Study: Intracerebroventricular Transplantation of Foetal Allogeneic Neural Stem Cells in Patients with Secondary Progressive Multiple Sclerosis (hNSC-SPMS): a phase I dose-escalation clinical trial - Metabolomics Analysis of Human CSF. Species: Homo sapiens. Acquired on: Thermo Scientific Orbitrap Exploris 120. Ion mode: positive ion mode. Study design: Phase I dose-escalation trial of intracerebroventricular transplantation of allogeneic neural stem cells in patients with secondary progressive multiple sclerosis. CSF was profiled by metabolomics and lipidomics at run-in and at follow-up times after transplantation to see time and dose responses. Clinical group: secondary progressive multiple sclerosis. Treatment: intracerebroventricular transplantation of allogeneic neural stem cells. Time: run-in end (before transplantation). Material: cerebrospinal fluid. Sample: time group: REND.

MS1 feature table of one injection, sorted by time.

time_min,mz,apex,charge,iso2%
3.83,164.9910,1.1e5,-,-
3.83,196.0168,8.0e5,-,-
3.83,114.9643,6.6e5,-,-
3.83,433.7992,6.1e5,-,-
3.83,302.9161,5.6e5,-,-
3.83,172.0055,5.5e5,-,-
3.83,129.5357,5.3e5,-,-
3.83,125.5296,5.0e5,-,-
3.83,296.0379,4.9e5,-,-
3.83,100.0140,4.9e5,-,-
3.83,203.0218,4.7e5,-,-
3.83,157.9738,4.5e5,-,-
3.83,359.8188,3.9e5,2,-
3.83,201.9909,3.8e5,-,-
3.83,150.9958,3.6e5,-,-
3.83,162.9845,3.2e5,-,-
3.83,594.1584,3.1e5,-,-
3.83,259.0286,2.9e5,-,-
3.83,249.5928,2.7e5,-,-
3.83,702.2139,2.5e5,-,-
3.83,427.2974,2.4e5,-,-
3.83,69.4951,2.4e5,-,-
3.83,261.4653,2.3e5,-,-
3.83,234.6336,2.3e5,-,-
3.83,297.0367,2.1e5,-,-
3.83,72.9371,2.0e5,-,-
3.83,272.9138,2.0e5,-,-
3.83,125.9537,1.9e5,-,-
3.83,261.8897,1.9e5,-,-
3.83,127.9795,1.3e5,-,-
3.83,224.0670,1.3e5,-,-
3.83,264.8728,1.1e5,-,-
3.83,107.0200,5.8e5,-,-
3.83,188.0004,5.5e5,-,-
3.83,183.9822,4.3e5,-,-
3.83,407.8195,3.3e5,-,-
3.83,103.0110,3.0e5,-,-
3.83,161.4944,2.9e5,-,-
3.83,239.2370,2.5e5,-,-
3.83,84.0809,2.2e5,-,-
3.83,164.9813,2.1e5,-,-
3.83,113.5279,2.1e5,-,-
3.83,174.1277,1.9e5,-,-
3.83,181.9932,1.8e5,-,-
3.83,279.9002,1.6e5,-,-
3.83,464.7226,1.5e5,-,-
3.83,104.0095,1.5e5,-,-
3.83,273.0970,1.1e5,-,-
3.84,105.0165,5.2e5,-,-
3.84,131.0218,3.4e5,-,-
3.84,98.0162,3.2e5,-,-
3.84,193.5039,1.9e5,-,-
3.84,140.9812,1.6e5,-,-
3.84,147.0309,8.3e5,-,-
3.84,108.0231,4.9e5,-,-
3.84,184.4854,4.4e5,-,-
3.84,117.5301,4.3e5,-,-
3.84,119.5138,2.8e5,-,-
3.84,213.9462,2.6e5,-,-
3.84,119.5168,1.8e5,-,-
3.84,152.4891,1.1e5,-,-
3.85,251.9346,3.5e5,-,-
3.85,96.5150,2.2e5,-,-
3.85,125.5356,1.9e5,-,-
3.85,196.9967,1.0e5,-,-
3.85,132.9763,8.9e4,-,-
3.85,391.0910,7.8e4,-,-
3.85,178.9907,6.0e5,-,-
3.85,138.4800,4.4e5,-,-
3.85,131.0232,3.4e5,-,-
3.85,247.4679,2.4e5,-,-
3.85,166.9906,2.3e5,-,-
3.85,203.0810,2.2e5,-,-
3.85,96.0110,2.2e5,-,-
3.85,127.9722,2.0e5,-,-
3.85,254.6453,1.9e5,-,-
3.85,117.0262,1.6e5,-,-
3.85,89.0027,1.5e5,-,-
3.85,92.0060,1.1e5,-,-
3.85,110.0497,9.1e4,-,-
3.85,595.1377,8.9e4,-,-
3.86,98.0142,5.8e5,-,-
3.86,521.1356,3.8e5,1,-
3.86,181.9959,3.8e5,-,-
3.86,200.9724,3.7e5,-,-
3.86,137.0375,3.4e5,-,-
3.86,300.0551,3.0e5,-,-
3.86,556.1728,2.4e5,-,-
3.86,117.0244,1.7e5,-,-
3.86,150.9881,1.7e5,-,-
3.86,172.9905,1.6e5,-,-
3.86,169.0018,1.4e5,-,-
3.86,411.0936,1.2e5,-,-
3.86,172.9774,3.4e5,-,-
3.86,125.9642,3.2e5,-,-
3.86,191.0012,2.4e5,-,-
3.87,108.0151,2.6e5,-,-
3.87,249.9389,2.3e5,-,-
3.87,669.1746,1.6e5,-,-
3.87,611.1685,1.5e5,-,-
3.87,160.9644,1.1e5,-,-
3.87,115.5221,1.1e5,-,-
3.87,631.1921,1.1e5,-,-
3.87,115.9642,8.2e5,-,-
3.87,203.0855,1.1e5,-,-
3.88,554.1762,8.2e5,1,-
3.88,173.0301,4.8e5,-,-
3.88,193.9890,2.5e5,-,-
3.88,140.9513,2.2e5,-,-
3.88,87.5095,1.4e5,-,-
3.88,115.5271,1.2e5,-,-
3.88,150.0142,3.8e5,-,-
3.88,953.9776,2.7e5,-,-
3.88,575.1056,1.6e5,-,-
3.88,190.0714,1.2e5,-,-
3.89,520.1391,5.4e5,-,-
3.89,890.5128,2.5e5,-,-
3.89,891.9774,1.6e5,-,-
3.89,70.0126,1.6e5,-,-
3.89,176.9719,1.2e5,-,-
3.89,101.0118,1.2e5,-,-
3.89,891.5131,5.3e5,-,-
3.89,318.8867,3.0e5,-,-
3.89,890.7131,2.0e5,-,-
3.89,954.3348,1.8e5,-,-
3.89,277.8600,9.4e4,-,-
3.89,182.9475,8.5e4,-,-
3.90,835.9185,2.7e5,-,-
3.90,890.4488,2.5e5,-,-
3.90,891.9130,2.2e5,-,-
3.90,835.1696,1.7e5,-,-
3.90,610.1845,8.8e4,-,-
3.90,174.9534,4.1e5,-,-
3.90,835.7312,3.0e5,-,-
3.90,835.9804,2.9e5,-,-
3.90,131.9298,1.7e5,-,-
3.90,213.9829,1.6e5,-,-
3.90,836.1060,1.4e5,-,-
3.90,891.8474,1.3e5,-,-
3.90,180.9505,9.6e4,-,-
3.91,954.1201,3.4e5,-,-
3.91,891.6468,3.0e5,-,-
3.91,282.9104,2.9e5,-,-
3.91,786.1599,2.6e5,-,-
3.91,132.0037,2.2e5,-,-
3.91,836.2938,1.8e5,-,-
3.91,890.7797,1.6e5,-,-
3.91,953.8340,1.4e5,-,-
3.91,872.5722,8.7e4,-,-
3.91,891.5801,5.2e5,-,-
3.91,890.6478,2.1e5,-,-
3.91,891.1782,9.8e4,-,-
3.92,954.0492,3.1e5,-,-
3.92,891.4468,1.9e5,-,-
3.92,98.0161,1.5e5,-,-
3.92,892.9790,7.6e4,-,-
3.92,955.2634,3.0e5,-,-
3.92,834.9807,2.4e5,-,-
3.92,835.1075,1.3e5,-,-
3.92,872.4396,1.1e5,-,-
3.92,954.1932,9.1e4,-,-
3.92,271.9165,7.4e4,-,-
3.92,199.0294,1.4e5,-,-
3.92,157.9885,1.1e5,-,-
3.93,955.3350,2.5e5,-,-
3.93,836.0448,1.5e5,-,-
3.93,834.8573,1.4e5,-,-
3.93,165.9942,7.4e4,-,-
3.93,955.1924,2.8e5,-,-
3.93,955.1207,2.8e5,-,-
3.93,835.2318,2.1e5,-,-
3.93,836.1077,1.8e5,-,-
3.93,785.8058,1.3e5,-,-
3.93,94.0039,8.9e4,-,-
3.93,411.0938,7.6e4,-,-
3.94,890.7147,2.5e5,-,-
3.94,955.0495,2.1e5,-,-
3.94,785.9233,2.0e5,1,-
3.94,834.7936,2.0e5,-,-
3.94,786.8644,1.3e5,-,-
3.94,786.8064,1.3e5,-,-
3.94,834.7312,1.1e5,-,-
3.94,99.5145,7.3e4,-,-
3.94,835.7937,2.8e5,-,-
3.94,83.0605,2.1e5,-,-
3.94,954.2632,1.1e5,-,-
3.94,190.0713,9.3e4,-,-
3.94,133.9747,7.7e4,-,-
3.94,107.5176,6.0e4,-,-
3.95,954.9772,1.8e5,-,-
3.95,119.0295,1.7e5,-,-
3.95,955.4070,1.7e5,-,-
3.95,891.9798,1.1e5,-,-
3.95,139.0410,9.7e4,-,-
3.95,103.0090,7.6e4,-,-
3.95,261.4652,6.3e4,-,-
3.95,834.9192,2.3e5,-,-
3.95,743.2071,1.3e5,-,-
3.96,341.2688,7.2e4,-,-
3.96,127.9722,6.8e4,-,-
3.96,104.0084,6.7e4,-,-
3.96,101.0113,6.6e4,-,-
3.96,835.9816,2.5e5,-,-
3.96,834.9821,1.9e5,-,-
3.96,610.1845,7.3e4,-,-
3.97,536.1661,1.1e5,-,-
3.97,934.6120,7.2e4,-,-
3.97,535.1704,8.0e4,-,-
3.97,92.5035,6.3e4,-,-
3.97,247.9433,6.0e4,-,-
3.97,390.1120,4.9e4,-,-
3.97,891.9124,1.1e5,-,-
3.97,539.1473,9.4e4,-,-
3.97,102.5529,6.4e4,-,-
3.97,104.0305,6.3e4,-,-
3.98,113.5175,1.8e5,-,-
3.98,91.0087,6.9e4,-,-
3.98,703.2147,6.7e4,-,-
3.98,785.6889,9.1e4,-,-
3.99,596.1561,6.2e4,-,-
3.99,311.2217,5.1e4,-,-
3.99,115.9642,3.9e5,-,-
3.99,158.1652,7.0e4,-,-
3.99,168.9987,4.7e4,-,-
4.00,112.5198,2.9e5,-,-
4.00,145.0353,2.7e5,-,-
4.00,891.7797,1.1e5,-,-
4.00,891.8466,1.0e5,-,-
4.00,92.5036,5.1e4,-,-
4.01,786.9247,7.6e4,-,-
4.01,785.9244,6.0e4,-,-
4.01,456.1682,5.5e4,-,-
4.01,576.1064,4.6e4,-,-
4.01,836.0443,1.3e5,-,-
4.01,83.0376,9.1e4,-,-
4.01,955.4780,8.1e4,-,-
4.01,296.5379,5.7e4,-,-
4.02,113.5175,1.9e5,-,-
4.02,78.9990,5.7e4,-,-
4.02,102.0096,1.5e5,-,-
4.02,119.0295,1.2e5,-,-
4.03,954.1930,9.5e4,-,-
4.03,129.9791,4.4e4,-,-
4.04,93.0042,1.9e5,-,-
4.04,234.9566,5.0e4,-,-
4.04,120.5257,4.7e4,-,-
4.05,636.1487,4.4e4,-,-
4.05,120.0256,4.3e4,-,-
4.06,113.0295,5.0e4,-,-
4.07,119.0295,6.4e4,-,-
4.08,147.9705,5.2e4,-,-
4.08,304.8915,5.1e4,-,-
4.09,704.2120,4.6e4,-,-
4.10,173.9886,7.5e4,-,-
4.12,94.5469,5.4e4,-,-
4.13,197.9925,5.1e4,-,-
4.13,242.9825,4.8e4,-,-
4.14,227.9828,8.8e4,-,-
4.16,200.9907,4.7e4,-,-
4.18,102.5529,4.3e4,-,-
4.19,112.5196,9.5e4,-,-
4.23,116.9621,5.6e4,-,-
4.24,112.5198,9.0e4,-,-
4.24,183.9883,4.9e4,-,-
4.30,183.9882,4.5e4,-,-
4.35,112.5198,8.4e4,-,-
4.46,102.5094,4.4e4,-,-
4.56,110.5219,1.3e5,-,-
4.58,112.5197,5.0e4,-,-
4.60,110.5219,1.1e5,-,-
4.62,99.0138,2.8e5,-,-
4.64,99.0138,2.5e5,-,-
4.65,90.0085,1.2e5,-,-
4.66,99.0138,2.5e5,-,-
4.67,71.0290,4.6e4,-,-
4.68,90.0085,1.3e5,-,-
4.71,99.0138,2.5e5,-,-
4.74,90.0085,1.4e5,-,-
4.75,99.0138,2.4e5,-,-
4.78,90.0084,1.1e5,-,-
4.82,110.5218,6.9e4,-,-
4.83,90.0085,1.2e5,-,-
4.83,110.5218,7.5e4,-,-
4.83,112.5196,4.4e4,-,-
4.87,110.5219,6.5e4,-,-
4.87,99.0138,2.2e5,-,-
4.89,90.0085,1.1e5,-,-
4.90,99.0138,2.3e5,-,-
4.93,90.0085,9.5e4,-,-
4.94,99.0138,2.1e5,-,-
4.94,110.5218,7.0e4,-,-
4.96,110.5219,5.4e4,-,-
4.98,90.0084,8.1e4,-,-
